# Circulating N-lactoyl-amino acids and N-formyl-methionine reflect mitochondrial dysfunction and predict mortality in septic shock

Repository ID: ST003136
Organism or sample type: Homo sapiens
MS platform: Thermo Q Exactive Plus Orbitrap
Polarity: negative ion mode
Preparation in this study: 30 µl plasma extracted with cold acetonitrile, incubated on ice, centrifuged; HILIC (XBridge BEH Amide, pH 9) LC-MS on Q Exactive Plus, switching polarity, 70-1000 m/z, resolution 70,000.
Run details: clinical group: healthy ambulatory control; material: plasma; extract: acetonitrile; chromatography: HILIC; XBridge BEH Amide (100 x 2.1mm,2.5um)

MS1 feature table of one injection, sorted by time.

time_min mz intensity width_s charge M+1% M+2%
1.57 740.523 5.0e5 5 1 32 -
1.57 385.169 4.3e5 7 1 21 -
1.57 173.072 4.1e5 8 - - -
1.57 283.109 3.3e5 12 - - -
1.57 429.301 2.9e5 5 - - -
1.57 90.734 2.9e5 7 - - -
1.57 724.529 2.0e5 3 - - -
1.57 341.244 2.0e5 5 - - -
1.57 284.223 1.9e5 5 - - -
1.57 591.463 1.7e5 9 - - -
1.57 411.090 1.7e5 8 - - -
1.57 222.992 1.7e5 7 - - -
1.57 342.265 1.7e5 5 - - -
1.57 247.073 1.7e5 7 - - -
1.57 595.495 1.6e5 9 - - -
1.57 726.544 1.4e5 5 - - -
1.57 171.012 1.3e5 5 - - -
1.57 90.845 1.3e5 6 - - -
1.57 788.545 1.1e5 8 - - -
1.57 773.543 8.7e4 9 - - -
1.57 90.958 6.5e4 5 - - -
1.59 215.165 8.7e5 6 - - -
1.59 225.125 3.9e5 6 - - -
1.59 203.997 2.9e5 6 - - -
1.59 92.035 2.4e5 20 - - -
1.59 227.998 1.9e5 7 - - -
1.59 387.185 1.7e5 6 - - -
1.59 191.108 1.7e5 10 - - -
1.59 278.607 1.4e5 5 - - -
1.59 445.190 1.2e5 7 - - -
1.59 313.239 1.2e5 6 - - -
1.59 201.113 9.4e4 8 - - -
1.59 245.068 9.3e4 12 - - -
1.59 211.025 5.7e4 8 - - -
1.61 280.622 8.7e5 5 2 31 -
1.61 885.550 8.7e5 5 1 45 20
1.61 148.041 7.9e5 5 - - -
1.61 155.071 7.8e5 8 1 8 -
1.61 163.040 7.1e5 5 - - -
1.61 215.027 7.0e5 6 - - -
